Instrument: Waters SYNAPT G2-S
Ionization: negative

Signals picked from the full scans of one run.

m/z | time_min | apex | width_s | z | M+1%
323.189 | 9.83 | 2.2e3 | 19 | - | -
281.123 | 9.85 | 2.8e3 | 79 | - | -
379.155 | 9.89 | 7.6e2 | 22 | - | -
221.155 | 9.91 | 3.6e3 | 4 | - | -
280.621 | 9.95 | 7.9e3 | 119 | - | -
433.095 | 9.97 | 1.3e3 | 14 | - | -
293.178 | 9.98 | 4.1e4 | 19 | 1 | 14
367.215 | 9.98 | 1.7e3 | 17 | 1 | 22
361.166 | 10.00 | 1.7e3 | 18 | 1 | 24
521.147 | 10.03 | 8.0e2 | 10 | 1 | 34
489.212 | 10.05 | 2.9e3 | 16 | 1 | 29
421.225 | 10.07 | 3.7e4 | 17 | 1 | 20
561.141 | 10.07 | 1.4e3 | 15 | - | -
411.241 | 10.10 | 1.0e3 | 15 | 1 | 25
415.316 | 10.11 | 2.9e3 | 6 | 1 | 26
371.242 | 10.15 | 7.9e2 | 4 | - | -
393.170 | 10.23 | 9.5e2 | 25 | - | -
423.220 | 10.23 | 9.0e2 | 7 | 1 | 44
337.204 | 10.31 | 8.9e3 | 19 | 1 | 20
325.183 | 10.33 | 1.2e4 | 26 | 1 | 23
349.204 | 10.37 | 8.4e2 | 23 | - | -
327.180 | 10.38 | 8.8e2 | 15 | 1 | 22
250.144 | 10.42 | 1.1e3 | 7 | - | -
381.230 | 10.46 | 4.4e3 | 21 | 1 | 24
307.194 | 10.48 | 1.2e4 | 25 | 1 | 16
425.256 | 10.55 | 2.5e3 | 20 | 1 | 24
469.282 | 10.60 | 1.3e3 | 24 | - | -
299.259 | 10.62 | 6.1e3 | 5 | - | -
299.259 | 10.71 | 6.9e3 | 4 | 1 | 20
367.245 | 10.71 | 7.5e2 | 4 | - | -
351.220 | 10.83 | 4.6e3 | 32 | 1 | 24
303.199 | 10.86 | 1.0e4 | 42 | 1 | 18
206.899 | 10.86 | 7.4e2 | 7 | - | -
297.243 | 10.88 | 1.2e3 | 16 | 1 | 32
397.331 | 10.90 | 7.9e2 | 15 | 1 | 32
269.212 | 10.91 | 9.9e2 | 5 | - | -
498.287 | 10.93 | 2.1e3 | 8 | 1 | 39
177.903 | 10.93 | 1.0e3 | 58 | - | -
272.883 | 10.95 | 1.7e3 | 66 | - | -
395.245 | 10.97 | 2.6e3 | 34 | 1 | 24
339.199 | 10.98 | 6.7e3 | 36 | 1 | 23
439.269 | 11.01 | 1.2e3 | 8 | - | -
271.227 | 11.01 | 8.8e2 | 5 | - | -
429.284 | 11.08 | 1.8e3 | 5 | 1 | 17
473.281 | 11.10 | 2.9e3 | 18 | 1 | 38
196.904 | 11.10 | 8.4e2 | 48 | - | -
439.272 | 11.13 | 1.5e3 | 29 | 1 | 32
557.332 | 11.15 | 1.3e3 | 6 | 1 | 26
321.209 | 11.21 | 4.8e3 | 41 | - | -
465.303 | 11.23 | 1.2e3 | 33 | - | -
431.191 | 11.25 | 2.0e3 | 47 | - | -
257.846 | 11.25 | 1.1e3 | 43 | - | -
176.895 | 11.26 | 1.4e3 | 73 | - | -
483.298 | 11.26 | 8.1e2 | 21 | - | -
655.418 | 11.28 | 3.5e3 | 3 | 1 | 26
271.227 | 11.28 | 2.4e3 | 7 | 1 | 26
327.253 | 11.28 | 1.3e3 | 8 | - | -
322.213 | 11.28 | 1.1e3 | 31 | - | -
443.300 | 11.28 | 9.3e2 | 6 | - | -
217.854 | 11.30 | 1.9e3 | 69 | - | -
227.201 | 11.31 | 3.2e3 | 4 | - | -
295.188 | 11.31 | 2.5e3 | 4 | - | -
327.126 | 11.31 | 2.3e3 | 4 | - | -
449.326 | 11.31 | 1.4e3 | 5 | 1 | 39
338.761 | 11.31 | 1.0e3 | 24 | - | -
299.259 | 11.33 | 2.5e3 | 9 | 1 | 23
214.859 | 11.35 | 1.1e3 | 28 | - | -
248.960 | 11.38 | 8.7e2 | 35 | - | -
585.363 | 11.39 | 9.1e2 | 5 | - | -
218.853 | 11.43 | 8.9e2 | 24 | - | -
196.904 | 11.45 | 9.1e2 | 7 | - | -
253.217 | 11.48 | 4.2e3 | 4 | 1 | 13
353.141 | 11.48 | 8.3e2 | 5 | - | -
571.346 | 11.51 | 8.0e2 | 10 | - | -
241.218 | 11.53 | 1.8e3 | 5 | - | -
341.142 | 11.53 | 9.7e2 | 4 | - | -
160.936 | 11.59 | 2.6e3 | 66 | - | -
433.331 | 11.59 | 2.3e3 | 4 | 1 | 25
585.362 | 11.59 | 1.1e3 | 4 | - | -
241.217 | 11.65 | 1.6e3 | 4 | - | -
309.204 | 11.65 | 1.1e3 | 4 | - | -
341.141 | 11.65 | 9.0e2 | 4 | - | -
457.315 | 11.70 | 2.1e3 | 6 | 1 | 31
585.362 | 11.70 | 1.3e3 | 6 | 1 | 35
279.232 | 11.70 | 8.9e2 | 7 | - | -
159.939 | 11.81 | 7.8e2 | 33 | - | -
485.347 | 11.88 | 7.3e2 | 5 | - | -
613.391 | 11.90 | 7.9e2 | 5 | - | -
255.233 | 11.98 | 1.3e4 | 5 | 1 | 15
323.219 | 11.98 | 4.2e3 | 5 | 1 | 19
341.269 | 11.98 | 1.2e3 | 4 | - | -
238.913 | 11.98 | 7.5e2 | 71 | - | -
355.157 | 11.99 | 3.5e3 | 4 | 1 | 30
187.098 | 12.05 | 9.8e2 | 123 | - | -
281.248 | 12.06 | 1.4e3 | 7 | 1 | 29
269.248 | 12.21 | 7.3e2 | 5 | - | -
209.079 | 12.23 | 1.1e3 | 75 | 1 | 15
433.331 | 12.25 | 1.6e3 | 5 | 1 | 35
177.903 | 12.25 | 9.3e2 | 12 | - | -
341.003 | 12.25 | 7.5e2 | 102 | - | -
192.912 | 12.25 | 7.5e2 | 13 | - | -
195.906 | 12.26 | 1.7e3 | 16 | - | -
176.895 | 12.26 | 1.4e3 | 15 | - | -
272.883 | 12.26 | 1.1e3 | 16 | - | -
194.906 | 12.29 | 1.1e4 | 13 | - | -
196.904 | 12.29 | 8.8e2 | 12 | - | -
513.302 | 12.31 | 1.0e3 | 11 | 1 | 17
135.895 | 12.34 | 8.5e2 | 20 | - | -
97.933 | 12.47 | 7.8e2 | 12 | - | -
369.301 | 12.69 | 8.9e2 | 5 | - | -
97.933 | 12.71 | 8.1e2 | 13 | - | -
283.264 | 12.74 | 6.1e3 | 5 | 1 | 24
383.188 | 12.74 | 2.2e3 | 5 | 1 | 22
351.251 | 12.74 | 1.5e3 | 4 | - | -
159.939 | 12.74 | 8.8e2 | 44 | - | -
100.934 | 12.86 | 5.7e3 | 91 | - | -
251.132 | 12.87 | 1.1e3 | 34 | 1 | 19
196.025 | 12.89 | 7.4e2 | 19 | - | -
101.934 | 13.06 | 9.6e2 | 54 | - | -
773.589 | 13.22 | 8.8e2 | 7 | 1 | 55
773.581 | 13.24 | 8.9e2 | 8 | 1 | 55
213.015 | 13.24 | 8.0e2 | 39 | - | -
149.995 | 13.34 | 1.8e3 | 5 | - | -
135.971 | 13.36 | 1.2e4 | 4 | - | -
248.973 | 13.36 | 1.8e3 | 5 | - | -
141.924 | 13.39 | 1.5e5 | 5 | - | -
168.989 | 13.39 | 2.9e4 | 5 | - | -
142.924 | 13.39 | 1.6e4 | 5 | - | -
97.934 | 13.39 | 5.9e3 | 5 | - | -
139.930 | 13.39 | 5.1e3 | 5 | - | -
201.906 | 13.39 | 3.7e3 | 7 | - | -
143.923 | 13.39 | 3.7e3 | 4 | - | -
235.101 | 13.39 | 3.1e3 | 5 | - | -
199.007 | 13.39 | 1.7e3 | 8 | - | -
138.961 | 13.39 | 1.0e3 | 4 | - | -
265.148 | 13.41 | 4.7e5 | 5 | 1 | 11
279.163 | 13.41 | 6.7e4 | 3 | 1 | 13
421.225 | 13.41 | 5.8e4 | 5 | 1 | 19
251.132 | 13.41 | 3.9e4 | 4 | 1 | 12
309.174 | 13.41 | 3.2e4 | 5 | 1 | 13
295.158 | 13.41 | 1.7e4 | 4 | - | -
263.132 | 13.41 | 1.5e4 | 5 | 1 | 14
353.200 | 13.41 | 1.3e4 | 5 | - | -
161.914 | 13.41 | 1.2e4 | 6 | - | -
241.849 | 13.41 | 1.1e4 | 5 | - | -
339.184 | 13.41 | 1.1e4 | 5 | - | -
365.072 | 13.41 | 9.3e3 | 3 | - | -
337.205 | 13.41 | 7.7e3 | 5 | - | -
277.148 | 13.41 | 7.2e3 | 5 | - | -
323.189 | 13.41 | 6.2e3 | 5 | 1 | 19
397.225 | 13.41 | 6.0e3 | 5 | - | -
115.921 | 13.41 | 5.2e3 | 6 | - | -
405.064 | 13.41 | 4.8e3 | 5 | - | -
238.836 | 13.41 | 4.3e3 | 7 | 1 | 23
222.841 | 13.41 | 4.0e3 | 6 | - | -
351.221 | 13.41 | 3.1e3 | 6 | - | -
291.163 | 13.41 | 2.8e3 | 3 | - | -
381.230 | 13.41 | 2.8e3 | 6 | 1 | 26
378.753 | 13.41 | 2.6e3 | 8 | - | -
294.830 | 13.41 | 2.6e3 | 8 | - | -
367.215 | 13.41 | 2.4e3 | 5 | 1 | 22
441.252 | 13.41 | 2.2e3 | 3 | - | -
144.924 | 13.41 | 1.9e3 | 49 | - | -
307.158 | 13.41 | 1.6e3 | 3 | - | -
249.116 | 13.41 | 1.6e3 | 4 | - | -
500.661 | 13.41 | 1.5e3 | 8 | - | -
96.960 | 13.41 | 1.5e3 | 4 | - | -
180.891 | 13.41 | 1.4e3 | 5 | - | -
223.841 | 13.41 | 1.4e3 | 6 | - | -
337.766 | 13.41 | 1.4e3 | 4 | - | -
425.257 | 13.41 | 1.3e3 | 5 | - | -
167.862 | 13.41 | 1.2e3 | 4 | - | -
395.246 | 13.41 | 1.0e3 | 8 | - | -
411.240 | 13.41 | 8.1e2 | 3 | - | -
216.854 | 13.42 | 3.4e5 | 4 | - | -
116.929 | 13.42 | 2.0e5 | 5 | - | -
199.851 | 13.42 | 1.8e5 | 4 | - | -
234.820 | 13.42 | 1.6e5 | 4 | - | -
293.179 | 13.42 | 9.2e4 | 4 | 1 | 15
200.857 | 13.42 | 7.3e4 | 4 | 1 | 14
134.895 | 13.42 | 6.6e4 | 4 | - | -
217.854 | 13.42 | 6.1e4 | 4 | - | -
316.779 | 13.42 | 5.6e4 | 3 | - | -
299.776 | 13.42 | 5.5e4 | 4 | - | -
236.817 | 13.42 | 4.9e4 | 6 | - | -
235.820 | 13.42 | 2.7e4 | 4 | - | -
338.760 | 13.42 | 2.7e4 | 4 | 1 | 30
214.859 | 13.42 | 2.3e4 | 4 | - | -
99.926 | 13.42 | 2.1e4 | 5 | - | -
136.892 | 13.42 | 2.1e4 | 4 | - | -
218.853 | 13.42 | 1.9e4 | 4 | - | -
117.929 | 13.42 | 1.9e4 | 5 | 1 | 7
197.857 | 13.42 | 1.4e4 | 4 | - | -
307.194 | 13.42 | 1.2e4 | 6 | 1 | 18
232.825 | 13.42 | 1.2e4 | 4 | - | -
237.817 | 13.42 | 8.4e3 | 4 | - | -
201.850 | 13.42 | 7.5e3 | 4 | - | -
321.210 | 13.42 | 6.9e3 | 5 | 1 | 15
135.895 | 13.42 | 5.8e3 | 4 | - | -
118.927 | 13.42 | 5.3e3 | 5 | - | -
275.168 | 13.42 | 4.8e3 | 5 | 1 | 17
198.863 | 13.42 | 4.6e3 | 3 | - | -
383.706 | 13.42 | 3.7e3 | 3 | - | -
297.153 | 13.42 | 3.3e3 | 4 | - | -
283.781 | 13.42 | 3.0e3 | 5 | - | -
184.864 | 13.42 | 2.5e3 | 3 | - | -
215.859 | 13.42 | 2.5e3 | 4 | - | -
132.900 | 13.42 | 2.5e3 | 4 | - | -
100.926 | 13.42 | 2.2e3 | 7 | - | -
478.677 | 13.42 | 2.2e3 | 7 | 1 | 47
303.199 | 13.42 | 2.1e3 | 5 | 1 | 19
137.892 | 13.42 | 2.1e3 | 4 | - | -
339.201 | 13.42 | 1.7e3 | 4 | - | -
433.095 | 13.42 | 1.4e3 | 4 | - | -
198.856 | 13.42 | 1.1e3 | 3 | - | -
498.287 | 13.42 | 9.3e2 | 5 | - | -
101.924 | 13.42 | 9.0e2 | 7 | - | -
308.750 | 13.44 | 7.2e3 | 4 | - | -
114.934 | 13.44 | 6.3e3 | 6 | - | -
390.709 | 13.44 | 5.9e3 | 3 | - | -
208.825 | 13.44 | 4.9e3 | 7 | - | -
310.746 | 13.44 | 4.7e3 | 3 | - | -
274.789 | 13.44 | 4.0e3 | 4 | - | -
210.821 | 13.44 | 3.3e3 | 3 | - | -
255.791 | 13.44 | 3.0e3 | 3 | - | -
412.690 | 13.44 | 2.7e3 | 4 | - | -
254.852 | 13.44 | 1.7e3 | 7 | - | -
306.752 | 13.44 | 1.6e3 | 9 | - | -
414.685 | 13.44 | 1.6e3 | 4 | - | -
256.846 | 13.46 | 1.6e4 | 6 | 1 | 22
174.864 | 13.46 | 1.9e3 | 5 | - | -
312.766 | 13.46 | 7.7e2 | 3 | - | -
348.749 | 13.46 | 7.4e2 | 3 | - | -
194.906 | 13.47 | 8.5e3 | 6 | - | -
195.906 | 13.47 | 1.5e3 | 5 | - | -
176.897 | 13.47 | 9.4e2 | 4 | - | -
400.735 | 13.47 | 7.7e2 | 5 | - | -
300.809 | 13.49 | 2.2e3 | 9 | - | -
177.903 | 13.49 | 9.2e2 | 11 | - | -
280.622 | 13.51 | 7.3e3 | 10 | 2 | 32
281.621 | 13.51 | 1.1e3 | 8 | - | -
368.796 | 13.53 | 1.2e3 | 11 | 1 | 34
200.881 | 13.53 | 1.1e3 | 13 | - | -
264.856 | 13.53 | 1.1e3 | 12 | 1 | 26
288.619 | 13.54 | 4.4e3 | 12 | 2 | 44
279.613 | 13.54 | 1.6e3 | 10 | 2 | 48
584.231 | 13.54 | 9.7e2 | 9 | 1 | 33
289.619 | 13.54 | 9.6e2 | 11 | 2 | 30
436.782 | 13.54 | 8.9e2 | 9 | - | -
600.226 | 13.54 | 7.8e2 | 13 | - | -
206.898 | 13.57 | 4.6e3 | 15 | - | -
268.868 | 13.57 | 1.4e3 | 13 | - | -
275.886 | 13.57 | 9.6e2 | 14 | 1 | 30
332.843 | 13.59 | 8.3e2 | 13 | - | -
272.887 | 13.59 | 8.3e2 | 10 | - | -
468.817 | 13.59 | 7.4e2 | 11 | - | -
342.872 | 13.61 | 5.1e3 | 19 | 1 | 19
274.885 | 13.62 | 7.1e3 | 15 | - | -
150.916 | 13.62 | 1.1e3 | 12 | - | -
166.911 | 13.62 | 8.1e2 | 11 | - | -
472.829 | 13.62 | 7.7e2 | 9 | - | -
404.842 | 13.64 | 8.8e2 | 12 | - | -
410.859 | 13.66 | 3.3e3 | 16 | 1 | 20
398.866 | 13.66 | 1.2e3 | 27 | - | -
330.880 | 13.66 | 1.0e3 | 26 | - | -
444.890 | 13.66 | 8.4e2 | 12 | - | -
602.830 | 13.66 | 8.4e2 | 8 | - | -
336.855 | 13.66 | 8.1e2 | 11 | - | -
562.807 | 13.66 | 7.6e2 | 13 | - | -
308.916 | 13.66 | 7.5e2 | 15 | - | -
478.846 | 13.67 | 3.1e3 | 15 | 1 | 16
534.840 | 13.67 | 9.8e2 | 13 | - | -
157.012 | 13.67 | 7.3e2 | 15 | - | -
546.833 | 13.69 | 2.8e3 | 13 | 1 | 23
614.821 | 13.69 | 2.5e3 | 10 | 1 | 22
750.794 | 13.69 | 2.5e3 | 9 | 1 | 20
682.807 | 13.69 | 2.0e3 | 11 | 1 | 27
306.919 | 13.69 | 2.0e3 | 17 | - | -
442.893 | 13.69 | 1.9e3 | 8 | - | -
578.867 | 13.69 | 1.9e3 | 9 | - | -
510.880 | 13.69 | 1.7e3 | 12 | - | -
374.905 | 13.69 | 1.6e3 | 10 | - | -
102.957 | 13.69 | 1.4e3 | 22 | - | -
864.819 | 13.69 | 9.8e2 | 6 | - | -
592.872 | 13.69 | 8.6e2 | 11 | - | -
456.898 | 13.69 | 7.4e2 | 13 | - | -
520.908 | 13.71 | 4.5e4 | 6 | 1 | 9
588.895 | 13.71 | 4.3e4 | 6 | 1 | 10
656.882 | 13.71 | 2.2e4 | 6 | 1 | 11
724.869 | 13.71 | 1.5e4 | 6 | 1 | 11
792.856 | 13.71 | 1.3e4 | 6 | 1 | 15
860.843 | 13.71 | 1.2e4 | 6 | 1 | 14
928.829 | 13.71 | 7.9e3 | 5 | 1 | 19
996.817 | 13.71 | 7.4e3 | 6 | - | -
1064.804 | 13.71 | 5.1e3 | 5 | - | -
1132.791 | 13.71 | 3.3e3 | 4 | - | -
894.835 | 13.71 | 3.0e3 | 4 | - | -
834.838 | 13.71 | 2.3e3 | 5 | - | -
954.757 | 13.71 | 2.3e3 | 6 | 1 | 38
886.768 | 13.71 | 2.2e3 | 6 | 1 | 29
818.782 | 13.71 | 2.2e3 | 6 | 1 | 26
1030.810 | 13.71 | 2.1e3 | 5 | - | -
826.849 | 13.71 | 2.0e3 | 6 | - | -
394.890 | 13.71 | 1.9e3 | 14 | - | -
650.865 | 13.71 | 1.8e3 | 11 | - | -
1022.742 | 13.71 | 1.7e3 | 6 | - | -
718.852 | 13.71 | 1.5e3 | 8 | - | -
1001.792 | 13.71 | 1.5e3 | 4 | - | -
800.843 | 13.71 | 1.4e3 | 6 | - | -
932.803 | 13.71 | 1.3e3 | 5 | 1 | 82
941.789 | 13.71 | 1.2e3 | 5 | - | -
870.801 | 13.71 | 1.2e3 | 6 | - | -
646.854 | 13.71 | 1.1e3 | 10 | - | -
902.738 | 13.71 | 1.1e3 | 7 | - | -
949.781 | 13.71 | 1.0e3 | 4 | - | -
660.860 | 13.71 | 1.0e3 | 7 | - | -
782.825 | 13.71 | 9.8e2 | 6 | - | -
1038.713 | 13.71 | 9.5e2 | 7 | - | -
562.897 | 13.71 | 9.2e2 | 7 | - | -
796.831 | 13.71 | 9.1e2 | 9 | - | -
1000.792 | 13.71 | 8.9e2 | 7 | - | -
494.910 | 13.71 | 8.8e2 | 8 | - | -
728.845 | 13.71 | 8.6e2 | 8 | - | -
880.791 | 13.71 | 8.2e2 | 8 | 1 | 77
938.792 | 13.71 | 8.1e2 | 6 | - | -
834.753 | 13.71 | 7.3e2 | 13 | - | -
248.960 | 13.73 | 7.8e4 | 7 | 1 | 4
316.947 | 13.73 | 7.3e4 | 6 | 1 | 5
112.986 | 13.73 | 5.5e4 | 8 | 1 | 3
384.934 | 13.73 | 5.4e4 | 6 | 1 | 6
452.921 | 13.73 | 5.4e4 | 6 | 1 | 8
180.973 | 13.73 | 2.3e4 | 7 | 1 | 3
604.870 | 13.73 | 8.9e3 | 6 | 1 | 8
536.882 | 13.73 | 6.9e3 | 6 | 1 | 10
740.843 | 13.73 | 6.6e3 | 6 | 1 | 13
672.856 | 13.73 | 6.4e3 | 6 | 1 | 12
808.830 | 13.73 | 6.0e3 | 5 | 1 | 12
876.818 | 13.73 | 5.4e3 | 5 | - | -
944.802 | 13.73 | 4.5e3 | 5 | 1 | 28
1012.789 | 13.73 | 4.3e3 | 5 | - | -
1080.775 | 13.73 | 3.8e3 | 5 | - | -
936.815 | 13.73 | 3.2e3 | 5 | - | -
1038.795 | 13.73 | 3.0e3 | 4 | - | -
1148.764 | 13.73 | 2.6e3 | 5 | - | -
326.903 | 13.73 | 1.9e3 | 14 | - | -
892.791 | 13.73 | 1.6e3 | 6 | - | -
238.931 | 13.73 | 1.5e3 | 21 | - | -
426.922 | 13.73 | 1.4e3 | 9 | - | -
854.828 | 13.73 | 1.4e3 | 5 | 1 | 43
786.840 | 13.73 | 1.2e3 | 8 | - | -
766.852 | 13.73 | 1.2e3 | 6 | - | -
258.915 | 13.73 | 1.2e3 | 19 | - | -
802.814 | 13.73 | 1.1e3 | 8 | - | -
714.840 | 13.73 | 1.1e3 | 6 | - | -
970.727 | 13.73 | 1.1e3 | 8 | - | -
290.948 | 13.73 | 1.0e3 | 10 | - | -
878.814 | 13.73 | 1.0e3 | 5 | - | -
918.799 | 13.73 | 9.1e2 | 6 | - | -
1096.749 | 13.73 | 9.1e2 | 5 | - | -
1068.782 | 13.73 | 9.0e2 | 5 | - | -
1028.761 | 13.73 | 9.0e2 | 5 | - | -
1017.767 | 13.73 | 8.8e2 | 7 | - | -
850.813 | 13.73 | 8.1e2 | 6 | - | -
468.895 | 13.75 | 6.3e3 | 6 | - | -
446.904 | 13.75 | 3.5e3 | 17 | 1 | 12
400.908 | 13.75 | 3.3e3 | 7 | - | -
582.879 | 13.75 | 2.7e3 | 13 | - | -
332.921 | 13.75 | 2.4e3 | 7 | - | -
396.890 | 13.75 | 2.1e3 | 21 | - | -
824.804 | 13.75 | 1.7e3 | 6 | - | -
620.845 | 13.75 | 1.7e3 | 7 | - | -
960.776 | 13.75 | 1.6e3 | 6 | - | -
756.817 | 13.75 | 1.4e3 | 8 | - | -
688.832 | 13.75 | 1.4e3 | 5 | - | -
598.851 | 13.75 | 1.3e3 | 8 | - | -
734.825 | 13.75 | 1.2e3 | 8 | - | -
552.856 | 13.75 | 1.2e3 | 5 | - | -
530.864 | 13.75 | 1.2e3 | 8 | - | -
666.839 | 13.75 | 9.8e2 | 8 | - | -
398.886 | 13.75 | 9.4e2 | 23 | - | -
766.767 | 13.75 | 9.2e2 | 12 | - | -
260.915 | 13.75 | 9.0e2 | 10 | - | -
464.877 | 13.75 | 8.1e2 | 13 | - | -
462.876 | 13.75 | 8.1e2 | 10 | - | -
264.933 | 13.75 | 8.0e2 | 6 | - | -
378.917 | 13.77 | 5.6e3 | 19 | 1 | 11
514.891 | 13.77 | 3.2e3 | 12 | 1 | 12
242.943 | 13.79 | 6.7e3 | 20 | 1 | 6
310.930 | 13.79 | 4.1e3 | 22 | - | -
670.817 | 13.81 | 7.6e2 | 7 | - | -
268.868 | 13.82 | 1.7e3 | 12 | - | -
404.842 | 13.86 | 8.4e2 | 16 | - | -
330.899 | 13.87 | 1.2e3 | 19 | - | -
400.867 | 13.87 | 7.5e2 | 13 | - | -
518.869 | 13.89 | 9.8e2 | 20 | - | -
450.881 | 13.91 | 1.2e3 | 12 | - | -
200.881 | 13.91 | 1.1e3 | 13 | - | -
512.852 | 13.94 | 9.1e2 | 7 | - | -
576.864 | 13.94 | 7.3e2 | 10 | - | -
328.903 | 13.95 | 2.5e3 | 19 | - | -
